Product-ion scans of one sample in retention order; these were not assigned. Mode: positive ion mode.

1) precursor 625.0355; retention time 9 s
ProductMz | RA %
:-: | :-:
477.9901 | 5
540.0063 | 12
558.0165 | 4
622.0291 | 100
623.0328 | 20

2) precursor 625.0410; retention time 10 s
ProductMz | RA %
:-: | :-:
393.9712 | 3
477.9896 | 5
540.0061 | 13
558.0161 | 4
622.0287 | 100
623.0320 | 19

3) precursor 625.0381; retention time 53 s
ProductMz | RA %
:-: | :-:
477.9898 | 5
540.0059 | 11
558.0182 | 4
622.0287 | 100
623.0319 | 20

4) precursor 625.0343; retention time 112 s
ProductMz | RA %
:-: | :-:
477.9893 | 4
540.0051 | 11
558.0157 | 4
622.0288 | 100
623.0321 | 19

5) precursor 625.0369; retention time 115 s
ProductMz | RA %
:-: | :-:
477.9906 | 4
540.0061 | 12
558.0158 | 3
622.0286 | 100
623.0319 | 20

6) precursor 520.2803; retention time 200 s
ProductMz | RA %
:-: | :-:
72.0796 | 3
107.0458 | 5
112.1120 | 6
120.0803 | 4
149.0598 | 6
206.1175 | 100
207.1198 | 11
208.1230 | 5
220.1328 | 19
235.1477 | 4
277.1903 | 19
425.2440 | 49
426.2481 | 11
520.2805 | 51

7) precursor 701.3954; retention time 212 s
ProductMz | RA %
:-: | :-:
644.0141 | 27
699.3425 | 5
701.3925 | 100

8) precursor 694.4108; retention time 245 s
ProductMz | RA %
:-: | :-:
501.4045 | 35
502.4118 | 16
503.4106 | 4
519.3684 | 4
519.4182 | 29
520.4256 | 10
521.4195 | 4
596.4426 | 59
597.4461 | 25
598.4451 | 6
614.4526 | 100
615.4576 | 46
616.4604 | 11
694.4113 | 14

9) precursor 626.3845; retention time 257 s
ProductMz | RA %
:-: | :-:
528.4178 | 19
529.4191 | 7
541.0071 | 11
546.4297 | 12
547.4305 | 7
623.0319 | 100
624.0345 | 18

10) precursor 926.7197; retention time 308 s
ProductMz | RA %
:-: | :-:
926.6257 | 4
926.7189 | 100

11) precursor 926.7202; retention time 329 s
ProductMz | RA %
:-: | :-:
908.7172 | 1
909.7193 | 1
926.7197 | 100

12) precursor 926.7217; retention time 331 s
ProductMz | RA %
:-: | :-:
926.7206 | 100

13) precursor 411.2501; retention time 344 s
ProductMz | RA %
:-: | :-:
411.2502 | 100
411.3305 | 1

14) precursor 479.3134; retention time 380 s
ProductMz | RA %
:-: | :-:
351.1305 | 4
479.3127 | 100

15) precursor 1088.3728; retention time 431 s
ProductMz | RA %
:-: | :-:
467.3513 | 46
468.3544 | 14
644.0096 | 100
644.9843 | 5
645.0206 | 9

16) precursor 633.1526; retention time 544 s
ProductMz | RA %
:-: | :-:
184.8862 | 5
301.0623 | 5
357.0682 | 11
373.0992 | 6
633.1495 | 100

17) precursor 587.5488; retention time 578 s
ProductMz | RA %
:-: | :-:
184.8897 | 2
587.5483 | 100

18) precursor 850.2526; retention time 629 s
ProductMz | RA %
:-: | :-:
223.0631 | 19
281.0506 | 13
285.0081 | 16
299.0623 | 25
341.0155 | 17
355.0693 | 100
356.0692 | 31
357.0685 | 21
359.0288 | 33
371.1010 | 37
372.1004 | 14
373.0992 | 12
429.0893 | 30
445.1221 | 15

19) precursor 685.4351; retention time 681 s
ProductMz | RA %
:-: | :-:
685.4376 | 100

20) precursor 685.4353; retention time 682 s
ProductMz | RA %
:-: | :-:
559.5136 | 2
685.4355 | 100

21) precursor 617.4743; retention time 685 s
ProductMz | RA %
:-: | :-:
269.9364 | 4
393.9674 | 3
413.9712 | 3
415.9632 | 3
455.9875 | 4
457.9773 | 3
475.9937 | 6
477.9869 | 6
540.0059 | 17
558.0170 | 9
559.5183 | 100
560.5190 | 31
561.5234 | 9
615.5742 | 6

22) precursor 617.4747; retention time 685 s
ProductMz | RA %
:-: | :-:
204.9771 | 4
311.9442 | 5
393.9633 | 5
413.9800 | 4
415.9692 | 5
455.9866 | 9
457.9801 | 4
475.9923 | 5
477.9821 | 15
540.0063 | 29
558.0205 | 12
559.5162 | 100
560.5228 | 36
561.5330 | 8

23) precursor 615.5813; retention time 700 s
ProductMz | RA %
:-: | :-:
90.9756 | 3
615.5818 | 100

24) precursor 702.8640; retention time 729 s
ProductMz | RA %
:-: | :-:
90.9755 | 5
158.9639 | 19
226.9505 | 100
227.9523 | 6
294.9407 | 4
362.9267 | 11
430.9120 | 6

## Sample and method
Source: Mus musculus
Instrument: maXis
Run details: latitude and longitude as deposited: 34.15 N, 118.14 W; method: C18 UHPLC maXis positive; treatment: DREADD stimulation; genotype: ChAT-Cre; time: post-injection day 5; extract: 50% methanol; material: fecal pellet
Dataset: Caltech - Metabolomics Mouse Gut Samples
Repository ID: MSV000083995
